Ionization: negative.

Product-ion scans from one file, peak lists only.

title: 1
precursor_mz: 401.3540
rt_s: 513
x: [115.004, 115.921, 144.923, 145.963, 202.079, 203.082, 399.348, 401.354]
rel_int: [2.7, 4.4, 2.1, 4.1, 21.7, 3.6, 100.0, 4.1]

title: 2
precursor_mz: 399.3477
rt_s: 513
x: [72.993, 399.348]
rel_int: [29.8, 100.0]

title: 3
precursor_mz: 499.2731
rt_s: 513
x: [99.926, 100.934, 115.921, 116.929]
rel_int: [3.9, 2.8, 100.0, 2.6]

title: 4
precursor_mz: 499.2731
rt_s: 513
x: [115.921, 116.900]
rel_int: [100.0, 17.9]

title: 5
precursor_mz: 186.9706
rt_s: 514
x: [186.971]
rel_int: [100.0]

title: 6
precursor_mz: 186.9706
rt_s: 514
x: [61.988, 95.014, 140.913, 186.971]
rel_int: [27.5, 60.8, 17.7, 100.0]

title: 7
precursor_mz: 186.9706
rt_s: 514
x: [61.988, 95.014, 140.913, 186.971]
rel_int: [30.0, 64.6, 20.1, 100.0]

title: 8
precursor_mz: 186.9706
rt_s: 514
x: [61.988, 95.014, 140.913, 186.971]
rel_int: [99.0, 54.1, 55.8, 100.0]

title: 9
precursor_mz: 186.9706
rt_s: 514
x: [95.014, 186.971]
rel_int: [60.2, 100.0]

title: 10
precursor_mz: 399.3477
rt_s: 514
x: [72.993, 399.348]
rel_int: [8.7, 100.0]

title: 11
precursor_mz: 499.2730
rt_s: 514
x: [99.926, 100.934, 115.921, 116.929, 202.079, 437.273, 455.283, 499.268]
rel_int: [3.0, 17.0, 100.0, 2.1, 2.1, 3.1, 5.4, 17.9]

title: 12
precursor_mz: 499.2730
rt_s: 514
x: [100.934, 115.921, 116.900, 202.079, 455.283]
rel_int: [27.6, 100.0, 9.1, 8.7, 6.0]

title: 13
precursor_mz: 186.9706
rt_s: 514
x: [61.988, 95.014, 140.913, 186.971]
rel_int: [90.9, 100.0, 34.4, 42.2]

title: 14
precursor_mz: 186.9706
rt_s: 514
x: [61.988, 95.014, 140.913, 186.971]
rel_int: [65.2, 100.0, 24.3, 40.8]

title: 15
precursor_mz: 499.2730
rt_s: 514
x: [99.926, 100.934, 115.921, 116.899, 116.929, 202.079]
rel_int: [3.9, 7.7, 100.0, 2.9, 2.9, 3.3]

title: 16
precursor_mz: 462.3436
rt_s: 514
x: [61.988, 72.993, 202.079, 399.348]
rel_int: [100.0, 7.5, 14.1, 39.9]

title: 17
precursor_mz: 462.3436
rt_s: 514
x: [61.988, 399.348]
rel_int: [100.0, 42.2]

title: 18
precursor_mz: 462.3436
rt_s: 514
x: [61.988, 399.348]
rel_int: [100.0, 38.6]

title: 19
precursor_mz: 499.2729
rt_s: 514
x: [99.926, 100.934, 115.921, 116.900, 202.079, 437.273, 455.284]
rel_int: [3.8, 23.4, 100.0, 2.8, 4.1, 3.6, 5.4]

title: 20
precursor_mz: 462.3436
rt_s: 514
x: [61.988, 399.348]
rel_int: [95.3, 100.0]

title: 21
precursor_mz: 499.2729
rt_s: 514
x: [99.926, 100.934, 115.921, 116.929, 202.079, 437.273, 455.283, 499.268]
rel_int: [2.7, 2.8, 100.0, 2.2, 2.5, 2.8, 5.2, 19.3]

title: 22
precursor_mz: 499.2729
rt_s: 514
x: [100.934, 115.921]
rel_int: [16.6, 100.0]

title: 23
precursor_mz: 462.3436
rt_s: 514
x: [61.988, 202.079, 399.348]
rel_int: [83.9, 20.5, 100.0]

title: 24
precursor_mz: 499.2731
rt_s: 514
x: [399.348, 400.351, 401.354, 462.344, 463.347, 464.349, 499.273]
rel_int: [71.5, 19.0, 2.7, 100.0, 24.7, 4.9, 8.5]

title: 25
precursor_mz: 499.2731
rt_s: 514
x: [99.926, 100.934, 115.921, 202.079, 437.275, 455.284, 499.271]
rel_int: [2.0, 8.9, 100.0, 2.8, 2.7, 4.3, 13.8]

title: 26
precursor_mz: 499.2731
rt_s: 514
x: [100.905, 100.934, 115.921, 116.900, 156.894, 202.079, 455.283]
rel_int: [3.2, 11.5, 100.0, 6.8, 4.2, 13.1, 6.0]

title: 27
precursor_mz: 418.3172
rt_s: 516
x: [61.988, 202.079]
rel_int: [100.0, 15.7]

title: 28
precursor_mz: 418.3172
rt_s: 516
x: [418.317]
rel_int: [100.0]

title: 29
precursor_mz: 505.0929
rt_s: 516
x: [505.093]
rel_int: [100.0]

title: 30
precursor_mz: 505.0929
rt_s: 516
x: [202.079, 203.083, 505.093]
rel_int: [7.0, 1.3, 100.0]

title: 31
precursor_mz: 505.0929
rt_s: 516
x: [56.122, 202.079, 505.093]
rel_int: [4.9, 2.2, 100.0]

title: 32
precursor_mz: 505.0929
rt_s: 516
x: [56.122, 505.093]
rel_int: [4.8, 100.0]

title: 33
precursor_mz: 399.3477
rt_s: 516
x: [72.993, 399.348]
rel_int: [10.3, 100.0]

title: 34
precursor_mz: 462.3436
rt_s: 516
x: [186.971, 399.348, 400.351, 401.354, 462.344]
rel_int: [1.7, 71.5, 19.0, 2.7, 100.0]

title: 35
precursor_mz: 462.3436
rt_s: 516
x: [61.988, 72.993, 75.009, 202.079, 203.083, 399.348, 400.352]
rel_int: [85.4, 6.0, 2.7, 32.1, 4.2, 100.0, 5.4]

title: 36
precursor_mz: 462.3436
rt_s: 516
x: [61.988, 202.079, 399.348]
rel_int: [91.0, 20.4, 100.0]

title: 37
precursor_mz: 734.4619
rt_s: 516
x: [115.921, 144.923, 145.963, 202.079, 203.082, 399.348, 400.351, 418.317, 444.333, 462.344, 463.347, 464.350, 503.077, 629.548]
rel_int: [9.7, 4.4, 7.3, 37.3, 5.7, 77.0, 21.4, 5.1, 4.9, 100.0, 26.9, 4.4, 8.4, 8.4]

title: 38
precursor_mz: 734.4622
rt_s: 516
x: [255.233, 671.467]
rel_int: [77.1, 100.0]

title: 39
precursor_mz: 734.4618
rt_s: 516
x: [629.548, 630.551, 631.554, 734.462]
rel_int: [100.0, 43.4, 9.2, 10.6]

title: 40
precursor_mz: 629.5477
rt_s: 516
x: [202.079, 203.083, 629.548]
rel_int: [100.0, 12.4, 32.9]

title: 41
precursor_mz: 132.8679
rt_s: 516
x: [115.004, 115.921, 132.868]
rel_int: [4.3, 100.0, 96.6]

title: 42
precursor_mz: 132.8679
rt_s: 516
x: [115.004, 115.921, 132.868]
rel_int: [2.5, 23.1, 100.0]

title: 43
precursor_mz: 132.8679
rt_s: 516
x: [115.921, 132.868]
rel_int: [28.7, 100.0]

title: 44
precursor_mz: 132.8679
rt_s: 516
x: [115.921, 132.868]
rel_int: [53.4, 100.0]

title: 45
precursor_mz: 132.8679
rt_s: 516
x: [115.921, 132.868]
rel_int: [17.8, 100.0]

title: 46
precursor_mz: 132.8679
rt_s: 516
x: [115.921, 132.868]
rel_int: [14.3, 100.0]

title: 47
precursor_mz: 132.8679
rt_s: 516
x: [115.921, 132.868]
rel_int: [12.6, 100.0]

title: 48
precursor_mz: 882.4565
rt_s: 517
x: [882.457]
rel_int: [100.0]

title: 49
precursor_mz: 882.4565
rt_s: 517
x: [96.970, 98.052, 152.996, 176.035, 202.051, 202.079, 279.233, 310.073, 379.143, 433.237, 637.304, 813.388, 814.390, 882.458]
rel_int: [6.5, 3.2, 100.0, 3.6, 3.7, 3.5, 4.1, 2.6, 4.0, 8.4, 8.4, 42.2, 5.0, 62.8]

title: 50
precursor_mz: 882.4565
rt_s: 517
x: [96.970, 98.052, 152.996, 176.035, 202.051, 202.079, 279.234, 379.142, 433.236, 637.302, 813.387, 814.389, 882.457]
rel_int: [6.8, 3.0, 100.0, 3.0, 3.7, 5.6, 3.2, 4.5, 7.7, 8.5, 42.6, 3.9, 61.5]

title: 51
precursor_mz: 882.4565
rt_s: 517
x: [96.970, 152.996, 202.051, 202.079, 379.143, 433.236, 637.302, 813.386, 814.390, 882.457]
rel_int: [6.6, 100.0, 3.9, 6.0, 4.3, 7.4, 4.8, 42.1, 5.3, 65.4]

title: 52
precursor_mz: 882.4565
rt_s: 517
x: [152.996, 813.386, 882.456]
rel_int: [100.0, 32.3, 54.1]

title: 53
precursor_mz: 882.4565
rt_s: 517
x: [152.996, 813.387, 882.457]
rel_int: [100.0, 38.3, 55.9]

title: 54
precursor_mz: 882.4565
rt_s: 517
x: [152.996, 813.386, 882.456]
rel_int: [100.0, 40.5, 64.5]

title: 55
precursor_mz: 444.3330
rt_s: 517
x: [444.333]
rel_int: [100.0]

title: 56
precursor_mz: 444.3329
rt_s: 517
x: [61.988, 202.079]
rel_int: [100.0, 10.5]

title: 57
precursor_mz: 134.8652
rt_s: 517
x: [134.865]
rel_int: [100.0]

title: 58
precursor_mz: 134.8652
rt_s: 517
x: [99.926, 134.866]
rel_int: [73.2, 100.0]

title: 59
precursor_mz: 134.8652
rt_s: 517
x: [99.926, 134.867]
rel_int: [46.7, 100.0]

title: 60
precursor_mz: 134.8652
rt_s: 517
x: [66.010, 99.926, 134.866]
rel_int: [4.9, 16.9, 100.0]

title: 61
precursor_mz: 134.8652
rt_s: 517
x: [99.926, 134.866]
rel_int: [3.2, 100.0]

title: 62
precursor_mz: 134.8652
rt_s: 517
x: [66.010, 99.926, 134.866]
rel_int: [5.2, 9.3, 100.0]

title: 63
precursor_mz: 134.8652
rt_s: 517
x: [66.010, 134.866]
rel_int: [2.8, 100.0]

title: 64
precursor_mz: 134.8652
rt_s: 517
x: [134.866, 134.895]
rel_int: [100.0, 93.8]

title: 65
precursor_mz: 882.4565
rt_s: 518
x: [98.052, 152.996, 171.007, 202.051, 202.079, 279.233, 310.073, 379.143, 433.236, 637.303, 669.292, 813.387, 814.392, 882.458]
rel_int: [5.1, 32.6, 1.1, 1.5, 2.9, 1.4, 1.2, 3.2, 4.8, 2.5, 1.3, 17.5, 1.9, 100.0]

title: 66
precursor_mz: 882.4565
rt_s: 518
x: [98.052, 152.996, 379.143, 433.236, 813.387, 882.458]
rel_int: [5.2, 36.0, 3.8, 4.8, 20.2, 100.0]

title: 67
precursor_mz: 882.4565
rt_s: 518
x: [152.996, 813.387, 882.458]
rel_int: [35.2, 22.5, 100.0]

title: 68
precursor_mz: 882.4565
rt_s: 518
x: [152.996, 813.386, 882.457]
rel_int: [39.1, 19.7, 100.0]

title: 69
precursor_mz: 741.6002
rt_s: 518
x: [202.079, 741.602]
rel_int: [19.1, 100.0]

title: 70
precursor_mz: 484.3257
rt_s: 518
x: [61.988, 72.993, 202.079, 399.348, 484.326]
rel_int: [11.1, 8.5, 6.1, 63.0, 100.0]

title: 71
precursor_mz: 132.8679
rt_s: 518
x: [132.868]
rel_int: [100.0]

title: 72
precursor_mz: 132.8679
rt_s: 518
x: [115.921, 132.868]
rel_int: [17.8, 100.0]

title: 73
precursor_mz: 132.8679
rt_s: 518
x: [115.921, 132.868]
rel_int: [14.0, 100.0]

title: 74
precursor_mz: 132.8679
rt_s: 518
x: [115.921, 132.868]
rel_int: [41.3, 100.0]

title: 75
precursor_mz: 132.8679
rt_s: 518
x: [115.921, 132.868]
rel_int: [32.9, 100.0]

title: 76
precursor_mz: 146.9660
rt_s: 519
x: [145.963, 146.966]
rel_int: [64.8, 100.0]

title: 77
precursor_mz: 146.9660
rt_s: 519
x: [61.988, 66.010, 92.013, 119.024, 146.966]
rel_int: [100.0, 3.2, 2.4, 5.0, 21.1]

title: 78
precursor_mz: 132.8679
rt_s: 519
x: [100.934, 115.004, 115.921, 132.868]
rel_int: [5.4, 6.2, 92.3, 100.0]

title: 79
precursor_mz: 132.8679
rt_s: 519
x: [115.921, 132.868]
rel_int: [33.1, 100.0]

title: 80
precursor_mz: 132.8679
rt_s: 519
x: [115.921, 132.868]
rel_int: [19.7, 100.0]

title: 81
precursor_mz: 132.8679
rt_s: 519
x: [115.921, 132.868]
rel_int: [17.1, 100.0]

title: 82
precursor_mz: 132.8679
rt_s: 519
x: [115.921, 132.868]
rel_int: [8.6, 100.0]

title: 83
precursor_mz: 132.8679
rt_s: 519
x: [115.921, 132.868]
rel_int: [19.1, 100.0]

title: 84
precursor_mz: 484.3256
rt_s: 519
x: [484.326]
rel_int: [100.0]

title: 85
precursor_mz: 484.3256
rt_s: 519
x: [61.988, 72.993, 202.079, 399.348, 484.326]
rel_int: [10.9, 7.2, 8.6, 37.8, 100.0]

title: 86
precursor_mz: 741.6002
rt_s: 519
x: [202.079, 741.601]
rel_int: [9.6, 100.0]

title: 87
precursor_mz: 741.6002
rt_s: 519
x: [202.079, 741.601]
rel_int: [16.8, 100.0]

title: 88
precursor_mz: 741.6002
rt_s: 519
x: [741.600]
rel_int: [100.0]

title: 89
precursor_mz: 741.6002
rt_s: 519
x: [202.079, 741.601]
rel_int: [17.0, 100.0]

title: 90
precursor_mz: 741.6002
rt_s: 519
x: [202.079, 741.600]
rel_int: [15.1, 100.0]

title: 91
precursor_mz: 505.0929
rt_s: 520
x: [56.122, 202.079, 505.093]
rel_int: [4.9, 3.1, 100.0]
